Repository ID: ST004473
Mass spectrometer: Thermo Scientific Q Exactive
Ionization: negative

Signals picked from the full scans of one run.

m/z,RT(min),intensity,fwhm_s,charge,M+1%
96.939,15.89,8.2e5,3,-,-
97.006,15.89,3.1e5,5,-,-
105.038,15.89,2.3e5,193,-,-
96.932,15.89,1.9e5,2,-,-
97.005,15.90,2.0e5,2,-,-
96.934,15.91,2.4e5,1,-,-
96.933,15.93,3.1e5,3,-,-
97.000,15.94,8.3e5,1,-,-
73.029,15.94,3.6e5,8,-,-
97.000,15.98,7.6e5,2,-,-
96.939,15.99,8.2e5,5,-,-
97.007,15.99,2.8e5,3,-,-
98.974,15.99,4.7e5,49,-,-
97.000,16.01,8.7e5,2,-,-
96.933,16.01,3.1e5,3,-,-
98.972,16.01,3.1e5,23,-,-
254.959,16.02,1.7e5,70,-,-
97.006,16.02,2.6e5,3,-,-
97.000,16.03,8.2e5,3,-,-
120.038,16.04,5.4e5,593,-,-
96.940,16.04,6.8e5,3,-,-
97.000,16.07,8.6e5,5,-,-
97.007,16.07,3.1e5,3,-,-
122.033,16.07,1.6e5,3,-,-
352.890,16.08,1.6e5,58,-,-
292.924,16.09,9.1e5,49,-,-
120.035,16.09,3.4e5,8,-,-
97.007,16.09,2.4e5,1,-,-
96.999,16.09,2.1e5,1,-,-
96.939,16.09,8.3e5,2,-,-
96.933,16.10,3.0e5,3,-,-
122.033,16.10,1.6e5,7,-,-
96.938,16.12,3.0e5,2,-,-
97.006,16.13,3.0e5,5,-,-
96.932,16.16,2.9e5,4,-,-
334.880,16.16,2.9e5,56,-,-
97.006,16.19,2.9e5,2,-,-
87.009,16.19,7.2e5,191,-,-
120.035,16.19,3.4e5,6,-,-
96.939,16.20,8.1e5,6,-,-
96.933,16.22,2.7e5,4,-,-
73.029,16.23,3.7e5,65,-,-
97.006,16.24,2.7e5,2,-,-
222.135,16.25,2.2e5,23,-,-
97.007,16.25,2.8e5,4,-,-
98.967,16.26,1.6e5,2,-,-
97.006,16.28,2.6e5,2,-,-
96.940,16.29,5.6e5,2,-,-
96.939,16.32,7.3e5,8,-,-
120.035,16.32,3.7e5,5,-,-
116.929,16.33,6.0e5,8,-,-
97.001,16.35,6.5e5,3,-,-
122.033,16.35,1.7e5,30,-,-
254.913,16.38,1.0e6,70,-,-
97.000,16.39,6.6e5,3,-,-
116.929,16.39,6.3e5,4,-,-
97.006,16.40,2.4e5,9,-,-
96.933,16.41,2.4e5,3,-,-
96.939,16.42,6.8e5,2,-,-
120.035,16.42,4.0e5,5,-,-
97.000,16.42,6.5e5,8,-,-
96.932,16.43,1.9e5,2,-,-
76.970,16.46,2.5e5,3,-,-
96.933,16.46,2.2e5,16,-,-
120.035,16.48,3.9e5,4,-,-
115.040,16.50,7.0e5,176,-,-
116.929,16.50,6.8e5,26,-,-
97.006,16.50,2.3e5,11,-,-
314.880,16.52,3.7e5,36,-,-
96.940,16.52,5.8e5,2,-,-
97.007,16.53,1.7e5,7,-,-
154.941,16.54,1.7e5,5,-,-
96.932,16.56,1.6e5,3,-,-
96.961,16.60,1.4e6,79,-,-
96.939,16.60,5.8e5,8,-,-
154.939,16.60,1.7e5,9,-,-
120.035,16.60,4.2e5,6,-,-
274.873,16.62,6.3e5,26,-,-
120.035,16.62,3.9e5,1,-,-
252.924,16.64,3.2e5,24,-,-
372.971,16.64,1.6e5,17,-,-
97.000,16.64,6.0e5,10,-,-
76.970,16.65,2.9e5,13,-,-
97.006,16.66,2.0e5,2,-,-
294.994,16.67,2.3e5,21,-,-
157.006,16.68,2.0e5,48,-,-
97.000,16.68,5.2e5,3,-,-
96.939,16.69,5.2e5,5,-,-
156.998,16.70,5.3e5,172,-,-
195.906,16.70,3.9e5,19,-,-
272.884,16.70,5.1e5,20,-,-
236.953,16.70,1.9e5,22,-,-
83.025,16.71,2.3e5,49,-,-
134.895,16.71,5.0e5,5,-,-
97.000,16.72,5.1e5,3,-,-
96.939,16.72,4.7e5,1,-,-
97.007,16.72,1.9e5,5,-,-
155.062,16.72,1.9e5,5,-,-
120.035,16.74,4.3e5,7,-,-
140.963,16.74,1.8e5,3,-,-
147.030,16.75,2.5e5,13,-,-
141.070,16.75,2.3e5,3,-,-
97.001,16.75,4.6e5,5,-,-
232.902,16.75,1.9e5,8,-,-
95.980,16.76,4.0e5,138,-,-
235.954,16.76,3.5e5,3,-,-
76.970,16.77,3.1e5,6,-,-
141.069,16.77,2.9e5,2,-,-
97.007,16.78,1.7e5,3,-,-
156.001,16.79,7.5e5,195,-,-
141.081,16.79,2.7e5,2,-,-
96.977,16.79,2.4e5,10,-,-
118.994,16.79,1.6e5,6,-,-
114.936,16.79,1.0e6,8,-,-
120.035,16.80,4.2e5,3,-,-
140.952,16.81,5.6e5,1,-,-
129.056,16.81,4.2e5,378,-,-
96.999,16.81,3.6e5,2,-,-
114.980,16.81,2.8e5,11,-,-
157.052,16.81,1.9e5,3,-,-
192.958,16.81,1.6e5,7,-,-
106.041,16.82,5.8e5,2,-,-
158.970,16.82,3.9e5,11,-,-
157.994,16.82,8.6e5,5,-,-
134.973,16.82,2.1e5,8,-,-
97.006,16.82,1.7e5,9,-,-
255.233,16.83,9.8e5,1,1,16
281.249,16.83,5.5e5,2,-,-
96.939,16.83,3.6e5,2,-,-
276.950,16.84,6.1e5,10,-,-
116.072,16.84,4.4e5,11,-,-
278.930,16.84,1.8e5,7,-,-
98.975,16.84,2.5e5,3,-,-
154.941,16.84,1.5e5,4,-,-
156.928,16.85,2.7e5,5,-,-
141.080,16.85,1.1e6,2,-,-
140.951,16.85,1.1e6,2,-,-
125.900,16.85,3.2e5,3,-,-
204.913,16.85,1.6e5,6,-,-
220.945,16.86,6.4e5,7,-,-
240.947,16.86,2.8e5,7,-,-
228.932,16.86,2.1e5,6,-,-
74.025,16.86,2.0e5,3,-,-
75.009,16.87,7.4e5,14,-,-
120.035,16.87,4.4e5,12,-,-
286.917,16.87,2.9e5,6,-,-
157.054,16.87,2.5e5,10,-,-
188.939,16.87,2.4e5,6,-,-
162.960,16.87,5.2e5,7,-,-
116.929,16.88,1.2e6,2,-,-
118.970,16.88,4.0e5,4,-,-
115.077,16.88,2.2e5,51,-,-
240.973,16.88,1.7e5,9,-,-
346.938,16.88,1.6e5,4,-,-
298.932,16.88,8.8e5,11,-,-
258.987,16.88,5.7e5,14,-,-
302.948,16.88,5.0e5,8,-,-
76.970,16.88,2.3e5,3,-,-
157.052,16.88,2.3e5,7,-,-
368.919,16.88,2.2e5,7,-,-
158.995,16.88,2.0e5,10,-,-
360.933,16.88,1.7e5,7,-,-
270.943,16.89,8.0e5,7,-,-
144.975,16.89,4.7e5,10,-,-
158.939,16.89,2.9e5,3,-,-
320.914,16.89,2.0e5,7,-,-
82.003,16.89,1.7e5,3,-,-
154.928,16.89,1.7e5,6,-,-
100.986,16.89,7.5e5,11,-,-
115.040,16.89,7.4e5,11,-,-
200.955,16.89,6.4e5,18,-,-
156.998,16.89,5.9e5,8,-,-
232.979,16.89,3.9e5,5,-,-
380.935,16.90,6.3e5,9,-,-
358.953,16.90,2.5e5,9,-,-
145.971,16.90,2.4e5,3,-,-
310.935,16.90,2.4e5,6,-,-
402.917,16.90,2.3e5,5,-,-
450.923,16.90,2.0e5,7,-,-
376.964,16.90,1.9e5,9,-,-
101.981,16.90,7.4e5,3,-,-
392.938,16.90,1.8e5,4,-,-
532.925,16.90,1.7e5,6,-,-
248.961,16.90,1.6e5,4,-,-
352.946,16.91,6.9e5,9,1,13
196.983,16.91,6.8e5,12,-,-
462.938,16.91,3.6e5,12,-,-
235.954,16.91,1.8e5,4,-,-
101.011,16.91,1.6e5,6,-,-
140.888,16.91,4.7e5,4,-,-
442.936,16.91,1.8e5,3,-,-
330.964,16.91,1.7e5,6,-,-
404.980,16.91,1.6e5,2,-,-
172.958,16.92,1.2e6,6,-,-
162.940,16.92,4.6e5,3,-,-
344.959,16.92,1.2e6,14,-,-
196.994,16.92,5.1e5,5,-,-
304.940,16.92,3.5e5,9,-,-
510.943,16.92,1.6e5,6,-,-
106.041,16.93,1.4e6,1,-,-
